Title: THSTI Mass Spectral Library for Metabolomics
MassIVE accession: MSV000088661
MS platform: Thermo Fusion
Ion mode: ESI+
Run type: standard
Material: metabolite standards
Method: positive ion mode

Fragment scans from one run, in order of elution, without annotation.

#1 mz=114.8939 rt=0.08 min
69.0697 [400] | 72.0807 [1000] | 74.0963 [538] | 79.0541 [749] | 94.0579 [269] | 96.0808 [772] | 107.9540 [270]

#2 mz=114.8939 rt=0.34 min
72.0807 [1000] | 74.0964 [451] | 79.0541 [886] | 91.0572 [273] | 96.0807 [521]

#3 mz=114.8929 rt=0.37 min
62.9625 [335] | 69.0698 [709] | 72.0807 [1000] | 74.0964 [464] | 79.0542 [795] | 91.0573 [327] | 96.0806 [649] | 97.0645 [322] | 114.8931 [412]

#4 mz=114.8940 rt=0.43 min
52.9913 [267] | 69.0698 [335] | 72.0807 [918] | 79.0541 [1000] | 96.0808 [601] | 97.0649 [361]

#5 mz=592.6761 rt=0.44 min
112.8954 [54] | 313.1754 [34] | 330.7310 [34] | 403.1101 [60] | 406.0313 [31] | 533.3482 [40] | 534.3531 [217] | 535.2353 [62] | 592.6743 [1000]

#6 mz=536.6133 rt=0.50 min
91.0575 [64] | 149.0449 [195] | 167.0554 [217] | 225.0428 [57] | 239.0948 [75] | 281.0510 [144] | 283.0303 [74] | 299.0616 [1000] | 300.0617 [248] | 344.9763 [144] | 359.0284 [83] | 415.0367 [121] | 503.1077 [88] | 504.1084 [56]

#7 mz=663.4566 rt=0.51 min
251.0470 [36] | 327.0783 [535] | 383.1411 [510] | 439.2038 [648] | 495.2666 [1000] | 551.3295 [533] | 607.3923 [538] | 663.4549 [202]

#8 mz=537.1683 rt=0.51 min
91.0575 [103] | 149.0448 [226] | 167.0554 [279] | 239.0947 [79] | 281.0507 [116] | 282.0511 [119] | 284.0302 [70] | 299.0615 [879] | 300.0618 [1000] | 344.9761 [113] | 345.9763 [160] | 360.0284 [97] | 416.0369 [189] | 504.1078 [194]

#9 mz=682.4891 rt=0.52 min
327.0776 [145] | 328.0811 [211] | 383.1403 [135] | 384.1436 [315] | 385.1465 [196] | 440.2063 [363] | 441.2092 [331] | 496.2689 [589] | 497.2718 [769] | 552.3317 [190] | 553.3346 [404] | 608.3942 [166] | 609.3972 [726] | 665.4599 [1000]

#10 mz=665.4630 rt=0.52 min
327.0776 [290] | 328.0809 [429] | 329.0835 [214] | 384.1435 [413] | 385.1464 [269] | 440.2061 [532] | 441.2090 [476] | 496.2687 [753] | 497.2717 [1000] | 552.3314 [327] | 553.3344 [730] | 608.3938 [200] | 609.3970 [954] | 665.4614 [442]

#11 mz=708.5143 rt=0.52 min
294.3153 [47] | 327.0773 [306] | 376.8142 [41] | 383.1399 [390] | 439.2025 [524] | 495.2650 [1000] | 551.3275 [426] | 607.3900 [611] | 663.4528 [912] | 708.5079 [31]

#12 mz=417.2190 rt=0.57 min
107.0856 [36] | 119.0855 [1000] | 120.0888 [644] | 121.0921 [165] | 135.0804 [49] | 136.0837 [35]

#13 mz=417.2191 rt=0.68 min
107.0855 [37] | 119.0855 [1000] | 120.0888 [638] | 121.0921 [175] | 135.0804 [48] | 136.0837 [34] | 417.2159 [42]

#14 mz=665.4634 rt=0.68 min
327.0774 [271] | 328.0808 [428] | 329.0835 [189] | 384.1434 [408] | 385.1462 [255] | 440.2060 [506] | 441.2090 [479] | 496.2686 [716] | 497.2715 [1000] | 552.3312 [304] | 553.3343 [635] | 608.3936 [200] | 609.3969 [935] | 665.4603 [457]

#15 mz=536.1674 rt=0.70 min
91.0574 [63] | 149.0447 [166] | 167.0552 [207] | 223.0634 [36] | 225.0425 [49] | 239.0945 [74] | 281.0505 [120] | 283.0298 [77] | 299.0610 [1000] | 344.9757 [144] | 359.0277 [83] | 415.0359 [132] | 454.1699 [41] | 503.1066 [112]

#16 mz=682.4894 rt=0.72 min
327.0775 [140] | 328.0809 [206] | 383.1400 [128] | 384.1435 [293] | 385.1463 [186] | 440.2061 [351] | 441.2090 [314] | 496.2686 [557] | 497.2716 [754] | 552.3311 [179] | 553.3343 [409] | 608.3937 [161] | 609.3969 [701] | 665.4595 [1000]

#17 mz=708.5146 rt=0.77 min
327.0774 [283] | 383.1399 [422] | 439.2025 [548] | 495.2650 [1000] | 551.3276 [413] | 607.3901 [563] | 663.4528 [889] | 708.5098 [31]

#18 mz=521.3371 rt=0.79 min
84.0808 [31] | 102.0913 [409] | 123.1168 [47] | 184.1692 [87] | 302.1953 [68] | 485.3575 [1000]

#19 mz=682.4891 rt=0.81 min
327.0775 [146] | 328.0808 [215] | 383.1397 [123] | 384.1431 [297] | 385.1457 [170] | 440.2061 [344] | 441.2090 [279] | 496.2682 [564] | 497.2713 [705] | 552.3308 [186] | 553.3344 [392] | 608.3931 [162] | 609.3964 [732] | 665.4593 [1000]

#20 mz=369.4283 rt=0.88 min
63.0139 [9] | 85.1011 [13] | 117.0693 [10] | 136.9250 [11] | 171.1165 [202] | 183.1164 [15] | 238.9385 [11] | 255.2103 [116] | 284.2368 [278] | 310.1741 [9] | 312.2678 [260] | 339.1962 [13] | 369.4277 [1000]

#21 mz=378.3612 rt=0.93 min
62.0540 [34] | 97.8612 [40] | 112.8958 [342] | 114.8930 [88] | 128.9171 [35] | 145.9446 [33] | 192.8526 [36] | 284.3303 [1000] | 325.7137 [36]

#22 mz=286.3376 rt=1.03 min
59.0207 [49] | 81.9647 [68] | 84.9141 [53] | 88.0115 [54] | 89.9010 [50] | 91.0763 [58] | 112.8955 [177] | 144.9243 [58] | 164.9846 [49] | 214.7910 [56] | 268.2995 [69] | 286.3374 [1000]

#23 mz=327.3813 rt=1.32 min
50.0209 [29] | 112.8956 [47] | 116.8913 [33] | 136.8397 [35] | 160.9006 [38] | 160.9670 [37] | 317.8712 [47] | 327.3805 [1000]

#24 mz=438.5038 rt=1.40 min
102.0912 [132] | 112.8956 [44] | 202.1796 [1000] | 438.5020 [707]

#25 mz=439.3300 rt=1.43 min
102.0912 [128] | 112.8956 [56] | 202.1796 [1000]

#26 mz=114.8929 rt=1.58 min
69.0698 [508] | 70.0649 [338] | 72.0806 [919] | 74.0597 [354] | 74.0963 [603] | 79.0542 [1000] | 96.0806 [646] | 102.9960 [315]

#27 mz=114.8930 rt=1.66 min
62.0506 [251] | 69.0698 [511] | 72.0807 [607] | 74.0964 [611] | 79.0540 [1000] | 96.0808 [483]

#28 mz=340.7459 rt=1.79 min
71.0854 [99] | 81.0696 [226] | 84.0805 [140] | 112.8954 [148] | 123.1164 [210] | 140.1426 [177] | 145.0491 [170] | 202.1067 [260] | 212.1635 [107] | 266.7227 [72] | 311.9246 [75] | 340.7444 [1000]

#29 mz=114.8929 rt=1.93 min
62.0840 [256] | 69.0698 [402] | 72.0806 [493] | 74.0963 [608] | 79.0541 [1000] | 80.0187 [271] | 96.0807 [874] | 102.0566 [269]

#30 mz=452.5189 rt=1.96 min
53.9848 [15] | 112.8957 [134] | 114.8924 [39] | 118.8729 [16] | 189.8275 [16] | 228.2682 [18] | 244.7864 [28] | 273.1697 [16] | 284.3304 [22] | 313.3052 [20] | 355.0603 [17] | 408.1426 [14] | 434.7726 [17] | 452.5179 [1000]

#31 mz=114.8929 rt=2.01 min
69.0697 [606] | 72.0807 [444] | 74.0963 [583] | 79.0540 [1000] | 96.0807 [667]

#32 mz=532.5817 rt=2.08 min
64.9119 [25] | 73.0394 [22] | 112.8953 [88] | 114.8923 [26] | 118.9254 [22] | 148.0755 [26] | 232.8114 [22] | 274.1049 [23] | 284.3307 [26] | 376.1362 [24] | 407.3379 [22] | 532.5804 [1000]

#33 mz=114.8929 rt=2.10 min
56.8948 [315] | 61.9414 [279] | 69.0698 [420] | 72.0807 [465] | 74.0964 [301] | 77.0943 [319] | 79.0541 [1000] | 96.0806 [762] | 97.0644 [453]

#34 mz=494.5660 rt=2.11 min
54.9509 [37] | 102.8908 [14] | 112.8957 [129] | 114.8927 [40] | 133.1104 [13] | 138.8887 [14] | 154.0350 [14] | 179.8127 [14] | 183.8316 [16] | 242.2825 [21] | 284.3309 [12] | 308.7635 [13] | 457.3875 [17] | 494.5648 [1000]

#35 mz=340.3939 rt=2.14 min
59.9537 [44] | 86.0772 [41] | 112.8955 [113] | 114.8933 [44] | 148.8114 [77] | 148.8205 [66] | 148.8310 [36] | 340.3928 [1000]

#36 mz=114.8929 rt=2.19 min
55.0807 [319] | 69.0698 [361] | 72.0807 [637] | 79.0540 [1000] | 95.0489 [282] | 96.0805 [653]

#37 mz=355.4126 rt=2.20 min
112.8956 [75] | 114.8928 [66] | 133.8953 [59] | 140.8681 [46] | 146.0066 [52] | 146.0136 [47] | 148.8119 [79] | 148.8194 [86] | 355.4116 [1000]

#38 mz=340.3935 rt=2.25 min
112.8955 [126] | 114.8930 [70] | 185.0336 [48] | 291.1255 [63] | 340.3928 [1000]

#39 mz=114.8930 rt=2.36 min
69.0697 [604] | 70.0651 [338] | 72.0807 [338] | 74.0962 [1000] | 79.0541 [984] | 96.0807 [445] | 97.0645 [312]

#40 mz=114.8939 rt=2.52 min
70.0650 [397] | 72.0806 [807] | 74.0964 [403] | 79.0540 [1000] | 96.0806 [430] | 97.0841 [323]

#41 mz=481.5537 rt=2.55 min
50.9734 [20] | 112.8957 [108] | 114.8928 [51] | 116.1466 [23] | 144.9270 [22] | 211.2244 [23] | 421.9908 [24] | 464.1644 [24] | 481.5524 [1000]

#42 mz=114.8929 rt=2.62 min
63.0736 [309] | 70.0650 [353] | 72.0806 [964] | 74.0599 [437] | 74.0963 [528] | 79.0540 [1000] | 96.0806 [976] | 97.0649 [408] | 114.8926 [359]

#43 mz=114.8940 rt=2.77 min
69.0697 [623] | 69.0791 [313] | 70.0649 [577] | 72.0806 [634] | 74.0962 [527] | 79.0540 [1000] | 96.0805 [858] | 99.9217 [384]

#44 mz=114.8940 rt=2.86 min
69.0696 [295] | 72.0806 [655] | 74.0963 [351] | 79.0540 [1000] | 96.0808 [656]

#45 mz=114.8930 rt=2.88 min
67.0539 [361] | 69.0698 [378] | 70.0651 [336] | 72.0807 [638] | 74.0963 [380] | 79.0541 [737] | 96.0805 [1000]

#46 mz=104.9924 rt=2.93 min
70.0649 [130] | 71.0730 [245] | 86.0964 [1000] | 87.0995 [153]

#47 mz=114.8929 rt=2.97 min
52.0397 [313] | 69.0698 [506] | 72.0807 [489] | 79.0542 [695] | 96.0806 [1000] | 97.0647 [585] | 99.9196 [292] | 108.9249 [360]

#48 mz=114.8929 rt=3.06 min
59.9187 [265] | 72.0808 [390] | 72.8999 [254] | 79.0541 [1000] | 96.0805 [699]

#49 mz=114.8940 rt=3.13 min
65.9272 [294] | 69.0698 [475] | 72.0807 [595] | 79.0540 [821] | 96.0806 [1000] | 97.0647 [347]

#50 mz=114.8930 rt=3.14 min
55.0858 [282] | 69.0698 [473] | 72.0806 [956] | 74.0964 [311] | 79.0540 [1000] | 95.0491 [430] | 96.0807 [992] | 97.0647 [371] | 114.8927 [374]

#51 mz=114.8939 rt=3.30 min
72.0807 [824] | 74.0598 [399] | 79.0541 [1000] | 88.9181 [259] | 96.0807 [711] | 106.9280 [326]

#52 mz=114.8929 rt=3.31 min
55.0143 [340] | 62.0772 [327] | 69.0696 [311] | 72.0806 [959] | 74.0962 [352] | 79.0540 [1000] | 80.9298 [328] | 96.0806 [833]

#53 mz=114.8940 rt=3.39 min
69.0697 [451] | 72.0807 [612] | 73.9939 [309] | 74.0599 [332] | 74.0964 [555] | 79.0541 [1000] | 96.0807 [481] | 97.0645 [377] | 111.0261 [294] | 114.8930 [397]

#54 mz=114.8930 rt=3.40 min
69.0700 [590] | 72.0809 [472] | 79.0542 [1000] | 80.0730 [334] | 90.9212 [340] | 96.0807 [488]

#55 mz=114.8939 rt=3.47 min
63.9367 [272] | 69.0699 [399] | 72.0807 [695] | 74.0963 [368] | 79.0540 [914] | 91.1284 [314] | 94.0939 [361] | 96.0806 [1000] | 114.8929 [306]

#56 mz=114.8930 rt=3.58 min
69.0698 [295] | 72.0807 [669] | 74.0965 [300] | 74.9250 [289] | 79.0540 [1000] | 96.0807 [447]

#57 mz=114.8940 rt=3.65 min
50.0067 [303] | 69.0699 [338] | 72.0808 [792] | 74.0600 [332] | 79.0541 [1000] | 96.0807 [793]

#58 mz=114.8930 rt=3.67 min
69.0698 [377] | 72.0807 [765] | 74.0964 [417] | 79.0541 [1000] | 79.9062 [284] | 96.0806 [647] | 97.0651 [291]

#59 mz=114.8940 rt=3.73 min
69.0699 [393] | 72.0807 [1000] | 74.0964 [423] | 79.0541 [820] | 96.0806 [919]

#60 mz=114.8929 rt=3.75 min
67.0151 [312] | 69.0698 [383] | 72.0806 [1000] | 74.0601 [335] | 79.0541 [760] | 84.9966 [344] | 89.9747 [380] | 96.0805 [673] | 97.0647 [365]
